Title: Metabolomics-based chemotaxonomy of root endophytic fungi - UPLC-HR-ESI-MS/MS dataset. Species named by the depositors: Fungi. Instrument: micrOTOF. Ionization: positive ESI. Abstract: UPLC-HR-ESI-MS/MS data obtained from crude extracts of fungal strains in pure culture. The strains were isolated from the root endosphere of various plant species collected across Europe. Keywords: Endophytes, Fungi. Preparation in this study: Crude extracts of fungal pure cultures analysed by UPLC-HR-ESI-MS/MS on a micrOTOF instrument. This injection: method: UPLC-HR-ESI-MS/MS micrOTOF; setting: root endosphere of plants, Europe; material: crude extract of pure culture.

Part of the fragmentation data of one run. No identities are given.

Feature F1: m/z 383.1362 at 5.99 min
m/z (Th)     RA
-------------------------
248.1063     43
248.0963     66
248.0863     60
245.0745     41
232.0585     40
229.0882     57
229.0786     62
219.0685     41
219.0591     72
219.0497     78
213.0845     43
206.0513     49
206.0422     51
205.0588     57
205.0497     82
205.0406     69
203.1081     47
203.0991     45
202.0957     46
199.0734     42
193.0443     47
191.0728     38
191.0289     66
191.0201     60
189.0502     38
175.0676     43
164.0370     59
164.0289     58
163.0300     41
163.0219     38
134.1127     72
134.1053     100
134.0980     98
134.0906     68
133.0996     44
105.0662     40

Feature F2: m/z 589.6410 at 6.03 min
m/z (Th)     RA
-------------------------
570.2280     25
483.0443     24
411.7679     56
411.6905     44
411.6648     77
346.7690     32
340.1777     32
339.1009     38
321.1130     47
277.1398     73
271.2088     23
268.1529     24
259.1301     39
251.1165     30
250.1010     25
233.1433     55
231.0534     87
213.0474     25
209.1167     100
187.0645     34
177.0817     61
150.0570     24

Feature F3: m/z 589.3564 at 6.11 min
m/z (Th)     RA
-------------------------
440.0756     35
411.7679     44
411.6905     68
411.6647     100
388.2083     31
345.1270     32
345.1153     41
340.6933     55
340.6815     55
340.1660     33
339.1827     31
339.1710     52
339.1593     56
339.1476     38
333.2089     43
333.1973     34
333.0814     31
333.0698     42
331.1831     40
327.1387     34
327.1273     54
327.1158     42
322.1951     36
322.1837     33
313.1397     31
278.0816     33
269.1002     32
263.1533     31
217.0428     33
217.0334     37
217.0241     40
215.1010     34
195.0969     31
181.1360     33
147.0844     30
119.0845     30

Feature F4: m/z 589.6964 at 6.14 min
m/z (Th)     RA
-------------------------
489.0370     30
411.7679     79
411.6905     83
411.6647     100
394.2128     31
394.2002     34
363.1488     29
363.1367     33
347.1712     43
347.1594     78
347.1476     64
331.1831     36
331.1716     36
319.1245     30
302.1675     39
289.2051     28
289.1943     28
283.1243     32
279.1629     30
279.1523     29
261.1378     29
241.0939     35
236.0518     32
225.1735     33
209.1258     38
209.1167     30
181.1360     49
181.1274     58
181.1189     47
167.1016     30
143.0989     44
143.0913     40
143.0837     39
143.0761     30
97.0615      33
97.0552      28

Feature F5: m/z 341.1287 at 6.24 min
m/z (Th)     RA
-------------------------
205.0497     52
205.0406     64
205.0315     49
201.0497     38
198.0532     38
198.0443     57
189.0502     38
185.0806     38
163.0462     57
163.0381     72
163.0300     42
145.1040     44
143.1141     41
142.0827     48
137.1674     41
111.0737     49
111.0670     37
111.0469     37
109.1079     51
109.1013     56
109.0747     41
109.0681     78
109.0615     86
109.0548     60
107.0808     48
107.0742     40
105.0662     57
105.0597     48
101.0561     41
99.0487      65
99.0424      72
96.0878      38
95.0943      51
95.0882      98
95.0820      100
95.0758      52

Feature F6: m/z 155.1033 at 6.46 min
m/z (Th)     RA
-------------------------
130.0763     37
130.0690     87
130.0618     100
130.0546     47
100.0308     33
98.9918      37
98.9855      90
98.9792      90
98.9729      33

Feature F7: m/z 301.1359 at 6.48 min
m/z (Th)     RA
-------------------------
245.1341     48
245.1242     38
215.0823     44
215.0730     55
189.0415     53
189.0327     55
187.0645     47
185.0633     37
185.0547     51
185.0460     37
175.0423     38
175.0339     37
169.0612     37
163.0705     45
160.1157     40
157.0686     55
157.0607     62
157.0527     40
148.0488     38
137.0633     47
137.0559     69
137.0484     45
127.0519     38
124.0843     42
120.0846     37
119.0498     38
119.0429     41
113.0570     58
113.0502     43
107.0939     37
107.0874     83
107.0808     100
107.0742     53
105.0727     71
105.0662     88
105.0597     49

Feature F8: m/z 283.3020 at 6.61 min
m/z (Th)     RA
-------------------------
274.7870     50
265.1144     52
255.0872     80
254.0942     69
241.0742     74
239.0864     59
227.0644     86
222.1152     47
213.0844     48
213.0381     100
211.0682     59
210.0637     81
199.0645     53
189.0502     99
187.0645     84
185.0892     96
175.0339     63
171.0323     52
157.0607     72
145.0810     71

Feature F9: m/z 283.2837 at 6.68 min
m/z (Th)     RA
-------------------------
265.1144     66
255.1177     36
254.0840     33
227.0740     41
226.0511     33
225.0972     61
223.0627     31
217.9232     53
215.0730     41
214.0869     37
213.1123     36
213.0474     82
199.0644     100
195.0881     35
185.1238     28
173.0566     67
171.0738     48
161.0573     49
129.0642     49
123.0395     28
107.0479     52

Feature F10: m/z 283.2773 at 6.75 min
m/z (Th)     RA
-------------------------
237.0775     56
232.0875     49
227.0548     66
226.0702     65
223.0627     38
213.0474     54
212.0751     61
199.0644     100
197.0534     52
189.0502     64
185.0460     43
177.0479     83
175.0339     36
173.0566     84
166.0605     43
163.0705     47
163.0299     39
143.0837     42
142.0751     50
135.0705     50

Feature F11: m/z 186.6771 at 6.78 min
m/z (Th)     RA
-------------------------
182.0688     25
162.0583     22
157.0607     32
145.0427     23
143.0457     25
141.0625     47
138.0391     21
131.0487     44
129.0570     31
128.0561     91
127.0519     24
117.0694     21
116.0614     92
115.0510     85
103.0578     38
102.1251     100

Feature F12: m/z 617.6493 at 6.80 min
m/z (Th)     RA
-------------------------
584.0970     27
411.7678     55
411.6905     68
411.6647     51
398.2582     32
341.1154     28
290.1455     51
286.1458     45
195.1058     29
190.0820     31
189.1550     52
166.0851     88
151.1091     26
151.0545     28
147.1075     42
139.1082     31
137.1302     37
135.1222     32
121.0958     100
120.0776     97
95.0881      34
95.0819      41

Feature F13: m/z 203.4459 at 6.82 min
m/z (Th)     RA
-------------------------
187.0558     22
185.0633     24
175.0339     23
158.0969     23
147.0459     25
143.0761     23
132.0539     49
131.0560     30
130.0618     22
129.0714     81
128.0632     100
127.0805     32
123.0394     34
115.0578     32
105.0662     65
105.0402     23
103.0578     49
102.0930     30

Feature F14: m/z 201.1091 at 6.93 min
m/z (Th)     RA
-------------------------
186.0582     30
175.1095     42
168.0799     47
160.0433     100
158.0569     41
146.0695     34
143.0913     42
141.0625     36
131.0850     52
130.0835     73
123.0324     38
118.0679     44
116.0614     38
105.0662     45
103.0578     52

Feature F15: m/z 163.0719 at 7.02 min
m/z (Th)     RA
-------------------------
107.0545     40
107.0479     80
107.0414     96
107.0348     44
104.0596     68
104.0531     100
104.0466     64

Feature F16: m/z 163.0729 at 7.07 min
m/z (Th)     RA
-------------------------
155.8851     92
98.0966      62
98.0903      100
98.0840      85

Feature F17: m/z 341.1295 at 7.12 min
m/z (Th)     RA
-------------------------
320.1463     100
271.0519     27
206.0513     36
205.0406     27
202.1046     21
194.0427     40
193.0266     24
187.0558     25
177.0479     31
175.0675     33
163.0705     35
161.0573     26
149.0551     28
137.0410     44
125.0909     23
107.0808     23
105.0662     43
95.0943      23
95.0881      27

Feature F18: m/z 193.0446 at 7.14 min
m/z (Th)     RA
-------------------------
155.0932     32
151.1091     22
151.0779     22
151.0154     22
135.0705     52
130.1052     25
130.0618     28
123.0394     30
121.0609     39
119.0706     28
118.0679     39
116.8564     26
116.0546     23
115.0510     100
108.0887     26
107.0808     31
106.0776     23
105.0662     64
97.0302      22
95.0572      21

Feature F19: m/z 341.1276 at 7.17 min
m/z (Th)     RA
-------------------------
242.1403     33
229.1555     36
228.0799     50
228.0703     58
228.0608     47
223.0817     40
223.0722     38
214.0868     44
214.0775     64
214.0683     51
214.0590     50
214.0497     57
214.0404     40
210.0913     35
203.0628     33
201.0316     32
201.0226     37
190.0557     34
186.9429     36
186.0062     32
185.0719     36
185.0633     57
185.0546     46
173.0983     36
164.1591     33
164.0533     37
164.0452     43
164.0370     35
163.0786     56
163.0705     100
163.0624     88
163.0542     44
125.0980     36
123.0465     34
111.0803     34
111.0736     35

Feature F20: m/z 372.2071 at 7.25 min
m/z (Th)     RA
-------------------------
267.0931     61
267.0827     69
253.1636     76
253.1535     98
253.1434     52
230.1564     55
217.0802     81
217.0708     66
201.1577     61
201.1487     63
201.0677     51
191.0201     51
188.0995     54
185.0546     60
185.0460     57
177.0479     72
177.0394     54
166.0769     54
156.0913     51
152.0709     70
152.0630     91
152.0552     61
147.1229     60
147.1152     100
147.1075     97
140.0235     52
138.0465     54
138.0390     49
137.0633     58
119.0845     63
112.0328     55
107.0874     84
107.0808     84
98.0714      49
97.0677      66
97.0614      52

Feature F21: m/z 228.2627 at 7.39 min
m/z (Th)     RA
-------------------------
217.9512     61
206.7721     78
183.0127     63
181.0847     44
168.0552     61
161.0573     78
155.0299     63
130.9397     46
128.0560     93
119.9663     59
117.0144     100
116.9869     54

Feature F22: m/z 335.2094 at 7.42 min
m/z (Th)     RA
-------------------------
213.0381     19
206.0786     19
203.0628     60
189.0414     20
188.0734     16
187.0731     100
185.0546     51
175.0339     32
169.0612     39
165.0472     15
158.0649     29
157.0527     21
123.0465     23
117.0625     24
109.1012     22
95.0881      19
95.0819      29
95.0757      19

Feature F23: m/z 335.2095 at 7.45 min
m/z (Th)     RA
-------------------------
326.9204     19
250.0909     16
231.0533     29
213.0473     20
203.0628     100
201.0947     20
199.0644     16
189.0502     25
187.0731     82
185.0546     61
175.0675     18
175.0339     54
169.0612     32
163.0299     57
157.0607     20
95.0881      17
95.0819      24

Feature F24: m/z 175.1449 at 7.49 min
m/z (Th)     RA
-------------------------
121.0609     66
116.0203     60
114.0721     37
106.0776     86
103.0514     100

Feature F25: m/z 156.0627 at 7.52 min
m/z (Th)     RA
-------------------------
119.9245     26
119.9176     62
119.9106     50
100.0816     44
100.0753     94
100.0689     100
100.0626     44
98.9918      32
98.9855      50
98.9792      38

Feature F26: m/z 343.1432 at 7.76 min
m/z (Th)     RA
-------------------------
222.1436     88
222.1341     77
195.0525     63
192.0836     56
192.0748     88
192.0660     81
192.0396     63
192.0308     84
191.0552     56
190.0820     74
190.0732     67
189.0851     56
181.1445     58
177.0563     60
177.0478     65
176.0689     65
176.0352     56
163.1029     60
163.0542     65
163.0461     77
152.0709     77
152.0630     100
152.0552     58
149.0551     79
149.0473     67
147.1075     58
133.0923     79
133.0849     88
125.0980     65
125.0909     77
123.0394     53
121.0678     70
112.0866     70
112.0799     70
110.1052     65
109.0946     63

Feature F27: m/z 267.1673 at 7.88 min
m/z (Th)     RA
-------------------------
235.1257     34
234.1237     51
204.9678     42
194.0957     39
182.1974     42
181.0932     39
169.8383     61
157.0686     42
123.0676     44
119.0914     36
110.0985     46
107.0808     63
106.0711     61
103.0514     64
102.1251     100
96.9926      41

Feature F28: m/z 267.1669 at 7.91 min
m/z (Th)     RA
-------------------------
256.9875     59
249.1777     47
233.1335     61
230.0022     43
223.0248     37
217.0146     43
195.1057     65
193.0972     45
180.0520     37
177.1239     47
171.1070     59
142.0751     43
141.0549     73
134.1053     61
131.0778     37
121.0888     100

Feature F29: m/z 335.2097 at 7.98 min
m/z (Th)     RA
-------------------------
241.0840     14
229.0785     23
203.0628     50
191.2395     15
187.0731     100
185.0546     44
177.0478     22
176.0352     17
175.0675     20
175.0339     49
170.9658     16
170.0618     23
169.0612     34
162.0582     19
158.9845     30
141.0700     20
140.1137     14
131.0850     19
95.0881      17
95.0819      24

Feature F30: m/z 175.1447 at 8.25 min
m/z (Th)     RA
-------------------------
145.0657     76
111.0736     38
107.0282     38
105.0727     100

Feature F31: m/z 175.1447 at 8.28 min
m/z (Th)     RA
-------------------------
115.0646     28
115.0578     66
115.0510     100
115.0442     66
105.0727     28
105.0662     53
105.0597     47

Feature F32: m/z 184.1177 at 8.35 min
m/z (Th)     RA
-------------------------
151.0232     46
144.0730     54
121.1028     65
116.9663     100
109.0283     49
102.1379     63
102.1251     46
101.9455     40
98.9855      32
98.9792      35

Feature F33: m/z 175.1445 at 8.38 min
m/z (Th)     RA
-------------------------
140.0836     100
125.0980     100

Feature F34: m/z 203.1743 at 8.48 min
m/z (Th)     RA
-------------------------
184.0538     35
158.1128     49
155.0694     33
145.1039     30
143.0761     51
133.0703     36
132.0612     100
128.0632     59
120.1054     57
118.0747     48
109.0681     40
105.0727     29
97.9645      44
97.9582      35

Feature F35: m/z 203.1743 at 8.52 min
m/z (Th)     RA
-------------------------
159.1206     38
158.0968     50
145.1268     40
141.0625     56
137.0707     64
133.1069     60
133.0190     68
130.0907     42
115.0578     42
114.0789     70
110.0985     58
107.0873     100
105.0727     52
102.1251     58
95.0881      42

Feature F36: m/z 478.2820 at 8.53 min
m/z (Th)     RA
-------------------------
411.7677     33
411.6904     60
411.6646     57
369.2864     20
338.2709     32
338.2592     44
338.2475     32
337.2904     32
337.2787     71
337.2671     100
337.2554     86
337.2437     40
337.2321     18
336.0901     20
336.0784     22
306.2993     18
306.2882     19
306.2771     24
306.2660     33
306.2549     26
243.0899     20
195.0969     19
181.1017     20
169.1107     22
169.1025     22
161.1217     20
158.0649     20
158.0569     51
158.0489     55
158.0409     30
146.0618     18
138.0540     19
109.0946     18
108.0952     18
108.0886     23
105.0532     18

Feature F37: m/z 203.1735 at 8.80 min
m/z (Th)     RA
-------------------------
166.0605     25
157.0606     54
147.0382     49
146.0694     77
121.0958     44
121.0608     67
119.0844     100
115.0442     36
109.0946     31
105.0662     67

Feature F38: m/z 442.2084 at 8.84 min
m/z (Th)     RA
-------------------------
442.2097     100
411.7677     43
411.6904     89
411.6646     65
357.1345     21
322.0126     23
319.2038     22
315.1996     21
306.0659     24
306.0548     22
263.1429     22
263.1325     23
236.0322     25
203.1895     27
203.1805     43
203.1714     44
203.1624     28
195.0969     25
195.0880     24
177.0816     25
162.1310     22
158.9765     23
149.1326     25
149.1248     28
131.0850     33
131.0777     37
125.0979     28
124.0276     27
124.0206     25
114.1060     22
114.0993     55
114.0925     85
114.0857     65
109.1012     26
109.0946     21

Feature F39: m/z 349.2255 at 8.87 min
m/z (Th)     RA
-------------------------
285.1261     47
277.2243     50
250.2114     46
250.2014     60
188.0560     44
188.0473     49
188.0385     50
180.0520     43
165.1288     42
163.0380     47
147.0767     40
147.0690     42
138.1286     40
132.0831     40
132.0758     40
123.1240     61
123.1169     92
123.1099     60
123.0394     44
122.1043     46
120.0984     42
120.0915     81
120.0845     81
112.0194     47
112.0126     54
109.1012     54
109.0946     74
109.0879     47
109.0614     44
105.0597     39
102.1315     43
102.1251     47
95.0943      43
95.0881      96
95.0819      100
95.0757      67

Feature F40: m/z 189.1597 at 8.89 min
m/z (Th)     RA
-------------------------
165.0472     94
130.0690     77
128.1710     45
115.9930     90
110.0985     100
106.9034     48
102.1187     55
100.9667     52
100.9603     87
100.9539     61
